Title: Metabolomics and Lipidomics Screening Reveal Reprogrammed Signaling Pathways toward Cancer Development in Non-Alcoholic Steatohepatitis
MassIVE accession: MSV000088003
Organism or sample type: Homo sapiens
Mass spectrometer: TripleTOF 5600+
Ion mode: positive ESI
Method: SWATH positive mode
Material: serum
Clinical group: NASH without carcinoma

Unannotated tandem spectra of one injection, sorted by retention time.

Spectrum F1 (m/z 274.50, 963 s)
149.023:100 256.300:14 150.025:11 205.086:7 270.275:6 106.085:4 119.047:4 121.029:4

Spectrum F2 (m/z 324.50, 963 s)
302.307:100 279.232:75 320.295:34 314.344:25 297.245:25 312.324:22 303.311:21 231.045:21 284.295:20 169.049:14 307.252:13 280.236:13 311.216:12 317.120:12 277.220:10 230.036:10 285.191:10 261.224:10

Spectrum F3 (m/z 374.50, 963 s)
353.212:100 119.049:38 351.203:32 370.300:31 354.210:29 267.123:27 149.024:21 359.167:21 367.190:17 355.213:17 362.326:16 365.283:15 355.157:12 372.246:12 355.075:10 371.303:10 372.304:9 366.280:9

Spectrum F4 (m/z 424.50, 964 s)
409.164:100 267.123:89 119.048:62 415.210:48 407.299:44 119.084:37 408.307:33 410.165:29 387.179:22 411.271:21 268.124:21 409.329:20 157.121:19 185.118:18 395.320:18 295.097:16 405.256:16 421.249:15

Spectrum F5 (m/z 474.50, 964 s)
184.072:100 453.164:57 464.293:26 445.121:25 341.019:25 429.085:19 469.291:16 461.230:15 468.312:14 440.329:12 454.331:12 221.083:11 454.175:11 466.313:10 465.264:10 457.262:9 465.311:9 185.077:8

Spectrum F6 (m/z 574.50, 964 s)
556.283:100 564.305:52 521.207:41 557.284:38 565.288:30 104.107:22 381.335:21 563.312:20 555.285:20 561.302:19 560.206:18 558.284:17 497.209:17 567.276:17 560.288:16 522.207:15 369.335:15 559.306:15

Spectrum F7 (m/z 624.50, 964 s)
610.182:100 611.182:83 355.069:78 616.169:61 617.363:60 612.179:58 613.326:57 615.348:56 601.327:38 613.182:35 611.314:29 399.321:29 618.368:29 356.071:27 605.361:24 221.084:24 337.233:23 609.383:22

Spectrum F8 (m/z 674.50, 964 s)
661.393:100 662.395:51 429.089:45 653.327:40 665.317:35 655.354:35 669.333:31 657.346:30 409.162:27 654.324:27 652.396:27 341.017:26 663.408:26 337.236:24 651.288:24 660.454:23 664.391:23 659.382:22

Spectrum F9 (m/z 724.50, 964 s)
705.414:100 425.134:98 409.159:50 701.390:49 710.419:48 704.470:45 706.414:42 337.234:38 707.424:35 709.410:26 714.376:25 722.424:24 708.434:24 717.374:23 426.140:23 719.342:20 353.213:19 711.425:19

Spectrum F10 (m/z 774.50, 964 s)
758.576:100 772.539:67 184.074:50 759.579:43 409.159:40 750.458:21 768.499:21 751.458:20 769.425:20 759.239:19 758.234:19 760.580:15 761.394:15 771.508:13 425.138:13 756.547:12 755.328:11 760.445:10

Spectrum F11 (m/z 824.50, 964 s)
425.136:100 816.563:54 812.537:29 820.529:26 426.139:23 817.568:20 816.466:15 532.284:14 822.539:13 803.492:13 824.499:13 810.587:12 817.404:12 806.580:12 813.536:11 805.536:11 427.135:11 818.550:11

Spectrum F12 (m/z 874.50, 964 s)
860.593:100 861.578:65 580.276:50 856.540:46 864.398:37 556.276:37 860.533:36 851.519:34 532.276:33 857.605:32 862.609:29 871.470:29 870.433:29 544.292:27 863.404:26 859.380:23 854.532:23 581.272:23

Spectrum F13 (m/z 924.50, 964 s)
904.625:100 907.424:54 905.621:52 921.546:41 922.536:41 416.214:39 580.275:37 916.205:34 532.270:33 702.341:33 916.500:31 688.387:30 908.422:30 914.936:29 906.278:28 918.420:26 922.032:26 900.586:26

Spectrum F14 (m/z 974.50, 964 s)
965.553:100 969.566:74 953.424:53 970.591:52 952.479:49 951.444:45 580.287:42 966.518:42 972.574:35 966.608:35 967.554:34 964.536:34 960.150:31 964.434:30 961.591:30 416.217:30 971.561:29 971.622:29

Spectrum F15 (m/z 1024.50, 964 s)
1009.563:100 1005.417:80 416.214:64 580.274:59 1001.538:56 1010.058:56 702.339:54 988.151:54 1014.604:52 1004.315:50 556.275:49 1020.573:46 1008.515:44 1016.877:42 1021.586:42 1002.518:42 1013.595:40 1018.556:40

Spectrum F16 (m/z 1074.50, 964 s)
416.216:100 1053.604:99 1054.571:92 1067.240:78 1057.587:76 1065.588:76 1056.564:76 740.304:69 1070.168:67 1066.668:65 1061.876:61 1063.569:58 1067.585:58 1067.776:58 1058.628:58 288.148:52 1064.546:52 1068.448:50

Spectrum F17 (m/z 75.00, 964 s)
59.051:100 61.035:9 69.044:9 53.038:9 60.082:7 53.002:7 55.056:5 58.032:4

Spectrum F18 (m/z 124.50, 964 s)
118.084:100 58.064:60 59.071:19 59.049:16 72.080:15 65.037:12 106.064:11 122.092:11 119.087:11 107.069:10 55.056:9 121.026:9 108.076:9 117.062:8 109.011:8 73.062:7 77.038:7 56.049:7

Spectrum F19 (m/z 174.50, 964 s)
158.152:100 149.021:54 135.042:47 107.047:25 163.037:23 133.062:22 135.102:21 170.096:20 155.080:20 102.090:19 162.121:18 105.068:17 81.069:16 79.054:16 151.113:15 150.120:15 163.120:14 149.108:14

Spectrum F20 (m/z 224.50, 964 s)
149.022:100 205.160:74 159.063:50 220.180:49 165.056:43 214.252:39 177.053:36 217.111:35 219.178:34 93.070:30 133.099:30 91.056:28 222.111:26 79.053:25 221.185:24 145.099:24 214.095:23 209.101:23

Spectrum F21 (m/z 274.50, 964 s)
149.025:100 256.303:17 150.028:13 119.050:8 205.087:6 227.202:5 253.143:5 57.070:4 106.086:4 261.223:4

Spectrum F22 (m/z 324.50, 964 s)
302.306:100 279.233:70 320.294:39 314.342:33 169.051:29 303.310:23 312.327:22 297.244:21 243.122:21 284.294:19 230.036:17 280.233:16 311.219:16 309.229:14 275.198:12 310.236:11 277.219:11 133.094:11

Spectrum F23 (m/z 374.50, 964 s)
353.209:100 119.049:55 351.196:41 370.298:38 149.023:36 355.148:34 354.208:32 267.121:25 367.190:24 359.167:20 365.277:20 372.242:18 355.199:17 371.297:16 262.216:16 266.997:14 362.329:13 352.212:13

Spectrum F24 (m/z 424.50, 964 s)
409.167:100 119.050:68 267.125:59 415.216:36 119.086:35 407.300:28 387.179:21 411.247:20 410.170:19 409.296:17 419.229:17 416.230:16 377.308:16 408.308:16 401.280:15 407.219:15 157.122:14 421.244:14

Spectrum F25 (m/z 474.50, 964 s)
184.072:100 453.168:50 464.292:33 465.279:24 341.017:22 445.119:20 429.087:16 454.331:15 469.304:15 221.086:14 453.296:13 468.311:13 454.169:12 467.280:12 466.317:11 440.333:11 461.237:11 460.245:10

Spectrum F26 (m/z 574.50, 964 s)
556.284:100 557.282:39 521.208:39 564.305:35 497.204:31 565.286:25 104.107:20 559.302:19 558.275:17 551.312:16 561.323:16 505.227:14 337.280:14 560.209:13 560.277:13 553.296:13 569.284:13 562.331:13

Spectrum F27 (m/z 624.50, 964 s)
610.183:100 613.330:79 617.363:71 616.169:69 611.187:68 355.067:57 601.333:52 612.180:44 614.336:40 615.332:33 613.202:31 618.370:29 356.072:27 399.332:25 367.334:25 619.372:24 609.417:24 616.355:24

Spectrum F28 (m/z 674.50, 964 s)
661.390:100 662.391:43 663.393:42 657.337:34 429.088:32 671.316:29 409.168:29 667.300:27 655.343:25 659.386:22 665.186:22 658.331:22 580.279:22 341.017:21 337.233:19 660.444:18 651.284:17 355.073:17

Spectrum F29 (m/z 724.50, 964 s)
705.414:100 409.160:62 425.133:53 709.414:38 710.393:35 701.376:30 722.432:29 719.339:29 706.433:29 337.236:28 704.474:28 702.381:28 717.351:27 426.140:24 718.335:22 707.447:20 708.405:19 184.073:18

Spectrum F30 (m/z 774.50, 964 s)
758.572:100 184.074:67 759.577:56 772.550:40 409.165:35 760.586:35 761.604:20 750.456:20 758.224:19 751.449:18 759.239:16 768.515:16 769.446:15 770.522:15 767.353:15 756.372:13 410.179:12 739.452:11
